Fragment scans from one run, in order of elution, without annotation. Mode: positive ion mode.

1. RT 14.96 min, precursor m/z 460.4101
140.0806 (111), 321.2444 (302), 347.3463 (88), 348.2878 (1000), 404.1982 (127), 442.2426 (208), 443.2528 (115)

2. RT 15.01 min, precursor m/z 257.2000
111.0960 (78), 149.1094 (118), 173.1246 (717), 179.0953 (105), 183.1675 (183), 187.0603 (536), 197.1257 (282), 198.0909 (86), 199.2090 (138), 201.1315 (743), 211.2294 (171), 215.1090 (400), 221.2449 (294), 225.1572 (377), 227.2578 (67), 229.1651 (156), 239.1865 (1000), 240.2362 (213)

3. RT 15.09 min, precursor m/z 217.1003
129.0738 (50), 133.1187 (124), 143.1155 (65), 145.0847 (68), 147.1090 (405), 147.8289 (45), 149.1168 (46), 157.0572 (649), 158.0779 (249), 159.1841 (133), 161.1006 (751), 173.1400 (248), 173.9184 (64), 175.1778 (795), 176.0841 (96), 189.1280 (729), 199.1399 (1000), 200.1457 (46)

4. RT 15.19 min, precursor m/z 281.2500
105.0611 (78), 149.1262 (46), 151.0668 (44), 161.0764 (360), 205.1412 (63), 206.2107 (72), 207.1482 (172), 221.1815 (51), 223.1623 (41), 225.1898 (61), 235.2554 (85), 245.2623 (158), 263.2559 (1000), 264.1526 (65)

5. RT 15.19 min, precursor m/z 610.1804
149.0439 (174), 167.0545 (44), 221.0828 (255), 239.0932 (154), 281.0493 (131), 285.0079 (264), 299.0598 (216), 344.9742 (45), 355.0675 (1000), 400.9827 (105), 415.0337 (107), 418.9927 (74)

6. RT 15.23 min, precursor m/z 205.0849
146.9480 (49), 149.0904 (1000), 177.1529 (222), 187.0899 (156), 188.0674 (133), 199.1480 (74), 200.1882 (52), 201.0965 (101), 203.2499 (65)

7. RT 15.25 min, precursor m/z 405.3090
169.1357 (202), 170.1126 (1000), 387.3050 (183)

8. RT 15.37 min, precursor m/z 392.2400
290.1808 (43), 306.1793 (179), 307.1825 (538), 308.1845 (1000), 374.2410 (90), 392.2422 (504)

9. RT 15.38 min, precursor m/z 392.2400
289.1759 (56), 290.1657 (122), 306.2054 (311), 307.1965 (1000), 308.1825 (881), 309.1447 (142), 363.2568 (51), 364.2759 (49), 374.2708 (671), 392.2389 (163)

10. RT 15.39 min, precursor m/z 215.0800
115.0762 (40), 135.0513 (88), 137.1564 (76), 138.0464 (46), 145.0824 (86), 154.1542 (48), 155.0913 (187), 157.0311 (127), 158.1585 (146), 170.1667 (59), 173.1475 (48), 173.9961 (49), 179.0828 (152), 184.0854 (42), 185.1115 (64), 187.1636 (210), 197.0834 (1000), 198.1644 (91)

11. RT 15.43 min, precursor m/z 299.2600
105.0329 (120), 181.0636 (115), 193.0998 (101), 203.0841 (574), 215.1051 (58), 215.1416 (50), 221.0946 (1000), 281.1306 (462), 299.2595 (61)

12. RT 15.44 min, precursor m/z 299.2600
105.0774 (56), 169.1254 (101), 177.1379 (76), 193.2120 (60), 195.2439 (42), 199.0834 (144), 203.1857 (45), 215.2076 (118), 221.1265 (452), 225.1096 (60), 239.1813 (226), 241.2750 (41), 243.1469 (202), 253.2849 (70), 254.3201 (67), 271.3140 (255), 281.2690 (1000), 282.3522 (261)

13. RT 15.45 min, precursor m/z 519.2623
100.0752 (59), 136.0515 (355), 184.1687 (114), 218.1289 (78), 302.1942 (71), 351.1360 (43), 379.1965 (105), 383.2497 (113), 419.2280 (1000), 453.3270 (79), 456.3172 (202), 483.3389 (426)

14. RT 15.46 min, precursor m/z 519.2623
383.3213 (76), 419.2466 (250), 453.3767 (55), 483.3890 (1000), 501.3280 (152), 502.3723 (70)

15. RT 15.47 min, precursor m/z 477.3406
390.2690 (1000), 417.2067 (51), 419.3561 (46), 421.2454 (45), 459.3388 (314), 460.3426 (136)

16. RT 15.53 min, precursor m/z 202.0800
141.1016 (6), 202.0767 (1000)

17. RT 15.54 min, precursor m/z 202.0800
142.1289 (820), 143.1614 (81), 159.1750 (87), 160.1983 (105), 184.2142 (1000), 185.1942 (710)

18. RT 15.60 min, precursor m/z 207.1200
91.0538 (1000), 129.0692 (732)

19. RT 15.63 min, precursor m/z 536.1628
149.0440 (495), 167.0545 (142), 221.0830 (105), 223.0622 (103), 239.0932 (59), 281.0496 (621), 299.0600 (1000), 326.9633 (53), 341.0157 (81), 344.9742 (191), 359.0264 (163), 415.0340 (473)

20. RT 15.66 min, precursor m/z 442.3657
309.2369 (53), 321.2664 (97), 322.1516 (115), 323.1823 (472), 349.0644 (75), 366.4153 (50), 379.3524 (78), 382.2479 (159), 383.3573 (54), 386.3096 (68), 397.3347 (60), 406.4223 (56), 407.3951 (85), 410.3364 (95), 414.3551 (70), 424.3292 (560), 425.3110 (1000), 433.9096 (103)

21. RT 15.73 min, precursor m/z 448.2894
328.2459 (59), 390.2742 (1000), 430.3100 (147), 431.3133 (93), 432.2429 (107)

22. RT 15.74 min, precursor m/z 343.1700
105.0425 (212), 193.1879 (51), 205.0849 (469), 211.1005 (73), 219.1552 (59), 221.1067 (133), 222.1571 (84), 223.1005 (798), 224.1104 (109), 225.1649 (96), 239.1707 (140), 249.1766 (51), 265.1686 (113), 283.2245 (54), 297.2901 (64), 307.2266 (86), 311.1835 (169), 325.1565 (1000)

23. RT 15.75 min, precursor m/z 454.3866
365.3589 (104), 383.3661 (1000), 384.0445 (63), 401.3659 (100), 436.3961 (283)

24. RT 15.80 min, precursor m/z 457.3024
331.2020 (96), 335.2215 (99), 337.2363 (245), 383.3190 (47), 384.4120 (80), 385.4100 (101), 386.4171 (173), 397.2240 (100), 399.2397 (1000), 401.2923 (51), 411.1873 (64), 438.2823 (90), 439.2844 (576), 440.2797 (81), 448.5034 (74), 457.3027 (897)

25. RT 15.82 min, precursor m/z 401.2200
199.1557 (98), 200.0809 (72), 201.1393 (58), 279.2059 (41), 299.1476 (256), 300.1688 (552), 301.1578 (1000), 345.0811 (122), 365.3669 (107), 369.2275 (48), 382.4223 (88), 383.3340 (694)

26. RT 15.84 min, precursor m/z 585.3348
216.1091 (532), 298.2040 (85), 371.2418 (1000), 372.3789 (47), 453.3800 (41), 538.4127 (102), 567.4404 (67)

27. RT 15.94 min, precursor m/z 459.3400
193.1044 (90), 217.1949 (42), 221.0712 (40), 233.1511 (50), 321.1426 (302), 337.2480 (114), 339.1523 (362), 353.2803 (49), 399.3909 (52), 401.3629 (110), 403.2217 (925), 413.2754 (103), 423.2808 (94), 441.2428 (1000), 442.1974 (205), 450.4010 (185)

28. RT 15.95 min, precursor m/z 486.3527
353.3430 (48), 365.2104 (62), 366.1979 (54), 367.3163 (71), 399.2835 (1000), 426.2938 (64), 427.2808 (60), 430.3726 (41), 441.3778 (58), 442.3419 (42), 450.1631 (55), 451.3654 (99), 468.3464 (402), 469.3122 (441)

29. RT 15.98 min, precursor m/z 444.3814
209.2224 (41), 323.1852 (217), 324.1885 (641), 325.2907 (95), 381.2166 (50), 399.3988 (56), 409.2970 (57), 426.2841 (360), 427.3421 (1000)

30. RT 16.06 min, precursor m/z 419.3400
271.1575 (40), 381.3606 (105), 382.3872 (181), 383.3286 (1000), 383.9699 (55), 401.3354 (154)

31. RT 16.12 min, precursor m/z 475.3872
167.0337 (175), 237.1747 (56), 277.1624 (56), 335.2379 (45), 337.1813 (86), 339.3435 (264), 353.2597 (89), 355.0990 (396), 356.1645 (46), 364.2929 (41), 415.2843 (65), 417.3032 (53), 419.2369 (100), 429.2787 (54), 439.3367 (186), 443.2557 (47), 457.2922 (1000), 458.2898 (471)

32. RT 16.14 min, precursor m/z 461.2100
167.0250 (187), 223.1789 (58), 237.1396 (57), 263.0662 (87), 321.3066 (43), 323.2124 (60), 339.1017 (73), 340.3158 (56), 341.1660 (1000), 348.3816 (95), 367.2644 (41), 415.2117 (54), 425.1977 (47), 443.2809 (667), 444.2455 (70)

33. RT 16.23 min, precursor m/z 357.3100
105.0249 (157), 217.0818 (50), 219.0966 (49), 237.0938 (95), 239.1318 (67), 250.2027 (56), 301.0759 (78), 311.1645 (94), 321.1914 (100), 339.1626 (1000), 340.1144 (85)

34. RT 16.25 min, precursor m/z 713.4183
159.0007 (55), 216.0430 (786), 216.9685 (42), 298.1653 (695), 416.3243 (131), 499.3515 (1000), 500.3906 (42), 538.4083 (59), 581.4977 (511), 695.5449 (69)

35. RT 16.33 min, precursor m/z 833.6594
266.9916 (107), 281.1888 (85), 355.0649 (600), 356.1748 (311), 397.2671 (102), 415.0720 (72), 417.2721 (141), 430.2221 (93), 431.1911 (71), 648.7515 (456), 745.6670 (214), 746.6058 (1000), 747.6198 (950), 748.7422 (77), 773.9783 (170), 797.5453 (102), 815.5325 (302), 816.5818 (247)

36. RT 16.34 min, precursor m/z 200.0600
139.1028 (126), 140.1055 (177), 158.0741 (1000), 182.1760 (68)

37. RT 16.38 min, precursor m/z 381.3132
177.1983 (97), 203.1732 (83), 205.1969 (127), 215.1938 (102), 229.1812 (89), 245.2214 (112), 255.2068 (442), 257.2112 (112), 259.1892 (147), 269.2057 (350), 271.2441 (179), 283.2874 (128), 285.2728 (149), 297.3105 (127), 299.2936 (121), 323.2818 (142), 325.2694 (112), 363.3258 (1000)

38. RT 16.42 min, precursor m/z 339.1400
105.0329 (1000), 105.0691 (48), 135.0795 (48), 205.0998 (127), 217.0997 (41), 219.1155 (124), 233.0946 (46), 311.1410 (117), 321.1252 (220), 339.1363 (322)

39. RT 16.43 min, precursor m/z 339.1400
105.0017 (140), 205.0781 (180), 217.0834 (82), 219.0937 (94), 243.0893 (47), 261.0778 (67), 311.1660 (208), 321.1284 (1000), 321.8511 (57)

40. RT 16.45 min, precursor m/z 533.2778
105.0326 (52), 193.1000 (49), 195.0016 (1000), 339.2872 (405)

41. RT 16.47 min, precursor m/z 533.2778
194.9649 (624), 411.2458 (89), 413.3381 (300), 473.4067 (107), 475.3828 (100), 487.4683 (42), 501.3210 (105), 515.3047 (1000), 516.4241 (525), 524.9361 (124)

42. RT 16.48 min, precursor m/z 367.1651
104.9977 (52), 123.0567 (43), 245.1761 (141), 247.1035 (222), 249.1485 (135), 255.3100 (60), 263.2202 (77), 271.1938 (46), 289.2501 (60), 307.2236 (85), 309.1853 (86), 310.2889 (54), 311.1998 (339), 321.2969 (101), 331.3572 (134), 348.2429 (128), 349.2629 (1000), 350.3076 (72)

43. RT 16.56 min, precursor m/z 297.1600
181.0730 (136), 193.0675 (62), 205.0667 (101), 219.0617 (1000), 279.2027 (56)

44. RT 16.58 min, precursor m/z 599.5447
348.3274 (50), 460.4735 (616), 486.5682 (117), 487.4908 (1000)

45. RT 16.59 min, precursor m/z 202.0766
139.1036 (88), 141.1131 (695), 142.0654 (565), 142.8859 (124), 158.1267 (127), 159.1536 (177), 177.1579 (41), 184.0922 (1000), 185.1052 (323)

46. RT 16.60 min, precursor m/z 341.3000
219.1107 (40), 223.0984 (292), 245.2413 (48), 263.2260 (65), 281.2689 (1000), 299.2356 (560), 323.1867 (121)

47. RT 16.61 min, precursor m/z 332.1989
210.2365 (53), 211.2044 (53), 219.1588 (234), 232.2360 (54), 234.1897 (56), 235.1863 (46), 248.1728 (53), 254.2110 (58), 265.2600 (80), 269.1464 (47), 272.1669 (48), 274.2485 (81), 288.1949 (52), 290.2470 (121), 297.3091 (292), 300.3251 (86), 314.2664 (1000), 315.2290 (528)

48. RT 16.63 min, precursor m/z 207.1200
91.0563 (395), 129.0042 (1000), 189.0825 (528)

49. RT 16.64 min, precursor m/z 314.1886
219.0741 (518), 296.2917 (311), 297.2030 (1000)

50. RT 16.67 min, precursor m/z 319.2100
135.0325 (49), 137.1336 (160), 149.1194 (49), 151.1317 (41), 165.1090 (46), 179.1120 (83), 197.1136 (841), 207.0519 (191), 261.2002 (85), 262.2121 (58), 263.1457 (1000), 273.1731 (54), 283.2689 (55), 301.2177 (519), 302.1770 (53)

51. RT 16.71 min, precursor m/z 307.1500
91.0963 (55), 123.0547 (84), 129.1013 (71), 165.0761 (70), 179.0696 (120), 187.1670 (49), 191.1733 (57), 215.0202 (393), 219.0781 (47), 229.0430 (1000), 237.2973 (49), 251.1924 (58), 261.1982 (50), 265.0944 (76), 271.1907 (121), 279.1346 (85), 289.1999 (513), 292.1607 (67)

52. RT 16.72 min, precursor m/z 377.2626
123.0595 (50), 251.1086 (41), 293.3008 (55), 299.3665 (62), 317.3805 (52), 319.3354 (56), 321.2723 (81), 331.3295 (57), 333.3001 (57), 335.3444 (65), 341.2970 (96), 349.3179 (53), 359.2978 (1000), 360.3266 (114)

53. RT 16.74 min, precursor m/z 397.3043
219.1399 (58), 277.1306 (88), 293.2397 (60), 297.2020 (254), 309.2348 (54), 337.2669 (702), 338.2790 (87), 339.3032 (85), 341.2643 (138), 344.2331 (67), 351.3280 (102), 355.3315 (55), 361.2207 (74), 365.2114 (114), 369.3449 (69), 378.3571 (63), 379.2679 (1000), 380.3032 (132)

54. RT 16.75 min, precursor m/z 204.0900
143.1697 (68), 144.1109 (51), 198.0856 (324), 199.0868 (224), 200.1052 (1000), 201.0323 (89), 202.0289 (256)

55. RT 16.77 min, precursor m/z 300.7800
140.1425 (1000), 141.1459 (68), 263.7314 (330), 264.2329 (116), 300.7774 (837)

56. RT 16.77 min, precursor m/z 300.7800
140.1477 (1000), 181.1125 (181), 221.2184 (44), 263.9016 (606), 282.3423 (49), 292.0143 (277)

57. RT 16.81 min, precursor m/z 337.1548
105.0748 (62), 167.1332 (81), 193.1412 (81), 211.1440 (57), 217.1433 (75), 219.1624 (46), 231.1624 (130), 233.1790 (118), 245.2635 (67), 259.1135 (323), 277.2469 (81), 291.3061 (85), 293.1991 (73), 295.2145 (107), 301.2912 (189), 309.2958 (68), 319.2520 (1000), 320.0200 (67)

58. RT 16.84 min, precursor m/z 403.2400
197.0627 (71), 223.1569 (56), 233.2431 (69), 255.2229 (98), 267.3221 (76), 271.1239 (89), 283.2457 (183), 299.2889 (60), 325.2056 (59), 329.2867 (148), 343.1866 (144), 345.1781 (148), 346.2338 (61), 347.2334 (201), 367.4355 (98), 375.3205 (77), 385.3191 (1000), 386.2943 (252)

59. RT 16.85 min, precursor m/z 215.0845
187.1106 (8), 215.0843 (1000)

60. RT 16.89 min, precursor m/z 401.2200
267.1651 (84), 271.1246 (51), 281.2540 (71), 297.2029 (61), 299.1241 (61), 300.2104 (64), 301.1436 (151), 311.2822 (90), 323.2454 (134), 327.1726 (93), 341.2050 (135), 345.0884 (162), 355.3176 (56), 365.2680 (201), 369.2165 (78), 373.2546 (74), 383.2681 (1000), 384.2802 (162)

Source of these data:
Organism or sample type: Homo sapiens
MS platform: LTQ Orbitrap Velos
Material: primary human airway epithelial cells
Time: 48 h
Method: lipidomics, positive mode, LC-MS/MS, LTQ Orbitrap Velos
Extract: MPLEx chloroform/methanol, lipid phase
Treatment: icMERS-CoV infection
Project: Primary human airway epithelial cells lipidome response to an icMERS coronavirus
